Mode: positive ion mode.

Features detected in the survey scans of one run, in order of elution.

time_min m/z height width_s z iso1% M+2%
7.51 811.440 6.9e3 28 - - -
7.54 811.917 2.3e4 122 - - -
7.54 539.623 1.7e4 26 - - -
7.54 1124.681 1.4e4 25 - - -
7.57 410.037 1.4e4 26 - - -
7.57 325.112 1.0e4 11 - - -
7.61 249.206 2.5e4 42 - - -
7.61 304.636 9.2e3 22 - - -
7.61 189.017 6.6e3 20 - - -
7.64 381.035 1.6e4 30 - - -
7.64 159.112 1.0e4 9 - - -
7.67 469.353 1.5e4 47 - - -
7.75 811.400 1.8e4 32 - - -
7.75 266.228 1.2e4 34 - - -
7.75 380.037 1.1e4 29 - - -
7.75 189.015 9.0e3 34 - - -
7.78 294.263 1.0e4 19 - - -
7.78 1119.650 8.5e3 34 - - -
7.82 1147.757 1.1e4 16 - - -
7.82 360.141 8.0e3 31 - - -
7.85 540.611 2.8e4 43 - - -
7.85 380.022 1.3e4 175 - - -
7.88 223.621 9.8e3 26 - - -
7.91 361.153 1.0e4 27 - - -
7.91 405.197 7.3e3 24 - - -
7.94 188.019 1.1e4 23 - - -
7.94 189.018 1.0e4 28 - - -
7.94 611.263 7.7e3 20 - - -
7.99 426.009 1.3e4 20 - - -
7.99 1102.619 8.1e3 16 - - -
8.02 379.029 7.3e3 76 - - -
8.02 195.084 6.1e3 15 - - -
8.05 618.035 1.1e4 41 - - -
8.08 1101.620 1.1e4 112 - - -
8.11 437.972 3.1e4 17 - - -
8.11 188.019 1.4e4 17 - - -
8.11 391.284 1.3e4 67 - - -
8.11 818.412 1.1e4 24 - - -
8.11 294.263 1.1e4 24 - - -
8.14 409.018 2.8e4 14 - - -
8.14 230.990 1.7e4 29 - - -
8.14 381.035 1.5e4 14 - - -
8.14 224.185 1.4e4 22 - - -
8.14 324.207 1.1e4 37 - - -
8.17 540.946 2.4e4 17 - - -
8.17 427.016 1.8e4 33 - - -
8.17 619.043 1.5e4 24 - - -
8.17 906.427 1.5e4 45 - - -
8.17 210.060 1.2e4 27 - - -
8.17 159.113 1.1e4 19 - - -
8.17 210.062 7.0e3 15 - - -
8.22 610.295 8.1e3 12 - - -
8.22 117.590 7.1e3 10 - - -
8.25 195.087 1.5e4 36 - - -
8.25 329.006 1.3e4 21 - - -
8.25 351.013 1.3e4 14 - - -
8.28 409.019 3.1e4 17 - - -
8.28 437.972 3.0e4 16 - - -
8.28 210.058 1.3e4 27 - - -
8.28 309.997 8.3e3 57 - - -
8.31 402.087 1.7e4 15 - - -
8.31 188.020 1.5e4 20 - - -
8.34 381.035 1.6e4 14 - - -
8.34 906.929 1.1e4 60 - - -
8.37 438.980 2.2e4 33 - - -
8.37 360.150 2.0e4 24 - - -
8.37 379.967 1.3e4 30 - - -
8.40 379.038 3.9e4 86 - - -
8.40 249.206 2.2e4 22 - - -
8.40 223.623 1.1e4 20 - - -
8.40 171.112 1.0e4 21 - - -
8.40 310.113 9.5e3 27 - - -
8.40 189.017 6.9e3 15 - - -
8.44 159.113 2.3e4 19 - - -
8.47 224.185 1.3e4 44 - - -
8.50 324.206 1.3e4 16 - - -
8.50 329.006 1.2e4 22 - - -
8.50 366.285 6.6e3 12 - - -
8.53 1102.620 8.2e3 52 - - -
8.57 540.611 2.9e4 42 - - -
8.60 236.184 2.8e4 26 - - -
8.60 267.236 9.7e3 63 - - -
8.67 210.061 2.8e4 29 - - -
8.67 380.036 1.0e4 36 - - -
8.74 189.017 1.0e4 23 - - -
8.74 405.447 6.4e3 19 - - -
8.77 195.088 1.3e4 19 - - -
8.77 308.090 1.0e4 16 - - -
8.77 324.207 9.7e3 13 - - -
8.80 188.019 1.3e4 53 - - -
8.80 188.020 6.8e3 28 - - -
8.83 381.035 1.9e4 39 - - -
8.83 612.207 1.7e4 99 - - -
8.83 810.452 6.9e3 34 - - -
8.91 405.197 8.6e3 34 - - -
8.95 1230.774 1.2e4 34 - - -
8.98 360.149 8.6e3 28 - - -
9.01 381.035 1.5e4 42 - - -
9.01 551.852 1.3e4 16 - - -
9.01 359.748 1.3e4 51 - - -
9.01 539.636 1.1e4 17 - - -
9.08 539.618 1.4e4 11 - - -
9.08 324.206 9.7e3 13 - - -
9.13 294.263 1.2e4 48 - - -
9.13 171.113 1.1e4 36 - - -
9.16 249.206 2.4e4 63 - - -
9.16 469.353 2.4e4 26 - - -
9.16 811.918 1.8e4 22 - - -
9.16 382.029 1.3e4 68 - - -
9.19 810.954 6.1e3 15 - - -
9.19 304.646 5.5e3 15 - - -
9.22 551.351 1.7e4 76 - - -
9.22 380.039 7.6e3 24 - - -
9.22 249.201 5.5e3 38 - - -
9.26 236.184 2.7e4 28 - - -
9.26 195.087 1.7e4 18 - - -
9.26 377.068 1.1e4 42 - - -
9.26 359.754 1.0e4 20 - - -
9.29 818.411 1.5e4 9 - - -
9.29 224.185 1.2e4 21 - - -
9.29 324.207 9.9e3 29 - - -
9.29 269.810 9.4e3 53 - - -
9.29 610.305 7.0e3 15 - - -
9.29 117.590 6.6e3 34 - - -
9.37 210.060 1.4e4 15 - - -
9.41 818.913 9.6e3 33 - - -
9.41 171.113 7.2e3 20 - - -
9.47 195.087 1.7e4 12 - - -
9.47 1146.752 1.6e4 13 - - -
9.47 309.997 1.3e4 33 - - -
9.47 810.937 1.2e4 45 - - -
9.47 377.032 8.6e3 22 - - -
9.50 539.624 1.3e4 37 - - -
9.50 294.264 1.0e4 13 - - -
9.53 308.000 1.0e4 100 - - -
9.53 379.029 8.7e3 33 - - -
9.53 172.133 6.5e3 15 - - -
9.58 188.020 7.3e3 31 - - -
9.62 249.206 2.0e4 11 - - -
9.62 143.118 6.8e3 29 - - -
9.65 171.076 1.3e4 23 - - -
9.65 812.419 7.4e3 23 - - -
9.65 189.018 6.5e3 23 - - -
9.71 379.038 3.5e4 9 - - -
9.71 405.197 9.6e3 60 - - -
9.71 611.264 5.5e3 20 - - -
9.75 1119.644 6.2e3 35 - - -
9.78 541.281 8.7e3 13 - - -
9.83 249.206 2.0e4 25 - - -
9.83 195.087 1.5e4 28 - - -
9.83 359.753 9.2e3 28 - - -
9.86 236.184 2.7e4 32 - - -
9.86 818.913 9.6e3 33 - - -
9.89 540.946 2.5e4 26 - - -
9.89 324.207 1.3e4 11 - - -
9.89 117.590 5.9e3 19 - - -
9.93 469.353 3.0e4 44 - - -
9.93 470.356 1.5e4 36 - - -
9.93 198.185 9.4e3 27 - - -
9.93 641.270 8.9e3 44 - - -
9.96 379.038 3.5e4 16 - - -
9.96 1139.651 9.9e3 11 - - -
9.99 1123.676 1.5e4 12 - - -
9.99 223.622 8.1e3 18 - - -
10.04 381.035 1.4e4 14 - - -
10.04 171.076 1.3e4 12 - - -
10.04 382.029 1.2e4 18 - - -
10.04 223.626 9.3e3 41 - - -
10.10 195.087 1.6e4 10 - - -
10.10 391.284 1.4e4 48 - - -
10.10 224.185 1.2e4 13 - - -
10.10 810.451 7.7e3 70 - - -
10.16 195.088 1.5e4 12 - - -
10.16 811.903 9.1e3 30 - - -
10.16 1118.646 8.4e3 47 - - -
10.19 906.427 1.8e4 27 2 89 -
10.19 381.035 1.6e4 9 - - -
10.19 294.263 1.4e4 29 - - -
10.21 249.206 2.1e4 21 - - -
10.21 631.007 2.0e4 10 - - -
10.21 234.061 1.9e4 10 - - -
10.21 437.967 1.7e4 12 1 39 -
10.21 409.008 1.5e4 14 - - -
10.21 230.990 1.5e4 9 - - -
10.21 322.076 1.3e4 12 - - -
10.21 198.185 1.2e4 27 - - -
10.21 324.207 1.1e4 16 - - -
10.21 402.077 9.5e3 12 - - -
10.26 210.058 2.7e4 14 - - -
10.26 409.016 2.4e4 16 - - -
10.26 601.045 2.0e4 10 - - -
10.26 647.025 1.0e4 9 - - -
10.28 210.059 3.1e4 16 - - -
10.28 437.960 1.4e4 14 - - -
10.28 329.006 9.1e3 14 - - -
10.28 223.626 8.4e3 25 - - -
10.31 210.062 1.6e4 14 - - -
10.31 1102.625 8.4e3 45 - - -
10.36 281.008 8.0e3 7 - - -
10.39 1118.655 9.2e3 19 1 75 -
10.45 391.283 9.0e3 9 - - -
10.50 224.185 1.4e4 44 - - -
10.56 249.206 1.7e4 21 - - -
10.56 381.035 1.5e4 16 - - -
10.56 359.748 9.9e3 19 - - -
10.60 195.087 1.5e4 26 - - -
10.63 198.185 1.2e4 16 - - -
10.63 188.016 1.1e4 16 - - -
10.66 236.184 2.8e4 34 - - -
10.66 382.029 1.3e4 33 - - -
10.66 811.349 6.9e3 18 - - -
10.71 332.127 6.5e3 17 - - -
10.71 267.236 5.5e3 19 - - -
10.74 259.092 2.4e4 6 - - -
10.74 171.076 2.2e4 10 - - -
10.74 308.000 1.2e4 54 - - -
10.77 382.029 1.6e4 7 - - -
10.77 812.417 8.1e3 41 - - -
10.80 195.087 1.7e4 16 - - -
10.80 188.019 1.1e4 32 - - -
10.80 223.627 9.8e3 32 - - -
10.80 379.029 7.5e3 75 - - -
10.80 380.042 6.6e3 86 - - -
10.85 308.269 1.0e4 62 - - -
10.85 259.088 1.0e4 12 - - -
10.85 189.017 6.5e3 51 - - -
10.85 810.953 6.5e3 28 - - -
10.88 309.997 9.2e3 41 - - -
10.88 282.279 7.4e3 16 - - -
10.91 378.018 5.6e3 17 - - -
10.94 249.206 2.0e4 25 - - -
10.97 1124.679 1.2e4 45 - - -
10.97 188.016 1.1e4 40 - - -
11.01 818.913 1.1e4 56 - - -
11.01 380.036 8.4e3 26 - - -
11.04 249.206 2.1e4 28 - - -
11.04 324.207 1.1e4 14 - - -
11.04 223.629 1.0e4 35 - - -
11.04 269.811 9.8e3 16 - - -
11.09 236.184 3.1e4 25 - - -
11.09 551.350 2.2e4 14 - - -
11.09 195.087 1.8e4 18 - - -
11.09 405.208 6.5e3 31 - - -
11.12 470.356 1.6e4 32 - - -
11.12 215.850 9.8e3 18 - - -
11.12 612.289 7.0e3 12 - - -
11.12 469.340 6.5e3 52 - - -
11.15 378.039 2.3e4 55 - - -
11.15 224.185 1.5e4 16 - - -
11.15 391.284 1.4e4 41 - - -
11.15 307.584 1.3e4 5 - - -
11.15 1118.763 6.3e3 18 - - -
11.18 610.304 6.7e3 14 - - -
11.21 307.081 2.7e4 16 2 47 -
11.21 381.035 1.5e4 11 - - -
11.21 307.077 1.3e4 19 - - -
11.21 143.118 6.2e3 28 - - -
11.24 224.185 1.0e4 12 - - -
11.27 405.197 1.0e4 91 - - -
11.27 224.011 9.0e3 34 - - -
11.27 304.646 7.2e3 10 - - -
11.32 324.206 1.2e4 12 - - -
11.32 223.625 5.8e3 16 - - -
11.35 182.081 9.6e3 14 - - -
11.38 469.353 3.7e4 62 - - -
11.38 540.946 3.1e4 27 - - -
11.38 381.035 1.4e4 12 - - -
11.38 540.594 7.7e3 32 - - -
11.41 812.418 8.4e3 15 - - -
11.45 551.852 1.3e4 94 - - -
11.45 269.810 9.4e3 8 - - -
11.48 274.006 1.2e4 21 - - -
11.48 540.604 7.0e3 13 - - -
11.51 198.185 1.2e4 66 - - -
11.51 324.206 1.0e4 15 - - -
11.51 811.904 9.7e3 15 - - -
11.51 810.953 6.8e3 13 - - -
11.56 294.263 8.7e3 17 - - -
11.56 304.645 5.4e3 18 - - -
11.59 382.028 1.1e4 36 - - -
11.66 188.019 9.8e3 35 - - -
11.66 117.590 7.1e3 57 - - -
11.69 182.081 1.6e4 31 - - -
11.69 751.069 8.2e3 19 - - -
11.69 379.029 5.9e3 20 - - -
11.72 266.232 3.1e4 38 - - -
11.72 223.107 1.4e4 18 - - -
11.72 173.127 1.4e4 16 - - -
11.72 268.061 8.7e3 52 - - -
11.72 304.636 7.8e3 37 - - -
11.77 309.997 1.1e4 11 - - -
11.77 540.939 6.6e3 20 - - -
11.81 249.206 1.6e4 11 - - -
11.81 224.185 1.5e4 17 - - -
11.81 810.453 1.1e4 14 - - -
11.81 1102.621 8.2e3 24 - - -
11.84 469.353 3.9e4 27 1 41 -
11.84 376.042 2.6e4 303 - - -
11.84 405.448 7.8e3 78 - - -
11.90 378.039 2.1e4 25 - - -
11.90 1146.751 1.9e4 50 - - -
11.90 324.206 1.1e4 18 - - -
11.93 236.184 3.2e4 54 - - -
11.93 1118.645 1.0e4 53 - - -
11.96 297.039 3.9e4 10 - - -
11.96 1123.675 1.5e4 31 - - -
12.01 319.149 2.4e4 23 - - -
12.01 223.631 1.6e4 12 - - -
12.01 189.016 8.8e3 38 - - -
12.04 1495.701 3.5e4 16 - - -
12.04 384.221 3.4e4 13 - - -
12.04 304.640 1.8e4 30 - - -
12.04 381.035 1.7e4 27 - - -
12.04 235.183 1.4e4 19 - - -
12.07 379.035 2.1e4 21 - - -
12.07 811.376 1.8e4 123 - - -
12.07 377.037 1.7e4 62 - - -
12.07 188.016 1.5e4 31 - - -
12.07 610.305 1.0e4 27 - - -
12.10 338.253 2.8e4 9 - - -
12.10 132.101 1.9e4 10 - - -
12.10 303.227 1.8e4 20 - - -
12.10 304.644 1.1e4 13 - - -
12.10 377.046 1.0e4 24 - - -
12.13 811.400 2.3e4 28 - - -
12.16 263.140 3.1e4 15 - - -
12.16 263.138 3.0e4 9 - - -
12.18 223.106 2.7e4 9 - - -
12.18 304.646 9.5e3 14 - - -
12.26 349.009 1.6e4 11 - - -
12.26 811.439 1.0e4 13 - - -
12.28 236.184 3.9e4 22 - - -
12.28 664.228 3.9e4 10 - - -
12.28 268.099 3.3e4 7 - - -
12.28 378.039 2.4e4 14 - - -
12.28 224.185 1.7e4 13 - - -
12.28 198.185 1.4e4 16 - - -
12.28 1102.623 1.0e4 11 - - -
12.31 249.206 1.9e4 36 - - -
12.37 266.232 2.9e4 26 - - -
12.40 753.065 1.5e4 24 - - -
12.45 223.632 1.6e4 13 - - -
12.45 778.297 1.5e4 18 - - -
12.48 164.074 2.6e4 11 - - -
12.48 610.273 2.5e4 74 - - -
12.50 380.300 3.3e4 13 - - -
12.50 1101.619 1.6e4 40 - - -
12.50 609.233 7.4e3 27 - - -
12.53 912.354 3.5e4 15 - - -
12.53 192.111 2.2e4 6 - - -
12.53 223.630 1.4e4 51 - - -
12.53 188.019 1.2e4 24 - - -
12.53 173.130 1.1e4 8 - - -
12.58 188.017 1.4e4 53 - - -
12.69 664.228 3.8e4 11 - - -
12.69 612.207 3.4e4 33 - - -
12.69 610.210 2.3e4 64 - - -
12.72 298.185 1.5e4 11 - - -
12.74 266.232 3.7e4 33 - - -
12.74 1102.624 7.9e3 31 - - -
12.77 198.185 1.2e4 13 - - -
12.77 405.196 9.9e3 44 - - -
12.77 266.228 7.3e3 19 - - -
12.80 298.186 3.6e4 8 - - -
12.80 253.124 3.4e4 9 - - -
12.80 1146.752 2.7e4 73 - - -
12.80 275.110 2.3e4 9 - - -
12.80 135.076 1.8e4 9 - - -
12.80 291.084 1.5e4 10 - - -
12.80 195.087 1.4e4 32 - - -
12.83 236.184 3.8e4 21 - - -
12.83 811.918 2.7e4 85 - - -
12.83 405.209 6.0e3 44 - - -
12.87 342.139 1.9e4 12 - - -
12.87 189.015 7.5e3 23 - - -
12.87 379.029 7.3e3 30 - - -
12.87 1148.759 6.3e3 14 - - -
12.90 236.185 2.8e4 16 - - -
12.90 206.102 1.9e4 13 - - -
12.90 207.159 7.5e3 23 - - -
12.90 612.289 6.7e3 12 - - -
12.90 117.589 6.0e3 36 - - -
12.94 796.271 3.5e4 19 - - -
12.94 382.029 1.4e4 39 - - -
12.94 223.632 1.1e4 22 - - -
12.94 173.128 9.1e3 10 - - -
12.94 796.229 7.5e3 12 - - -
12.97 540.946 3.2e4 56 - - -
12.97 649.218 1.7e4 8 - - -
12.97 249.206 1.6e4 28 - - -
12.97 195.087 1.4e4 19 - - -
12.97 224.011 1.2e4 11 - - -
12.97 198.185 1.2e4 14 - - -
13.00 798.247 3.9e4 8 1 29 -
13.00 798.271 3.7e4 10 - - -
13.00 781.222 3.1e4 6 - - -
13.00 188.019 1.2e4 36 - - -
13.00 294.263 1.1e4 34 - - -
13.00 188.021 7.9e3 23 - - -
13.00 377.045 6.3e3 21 - - -
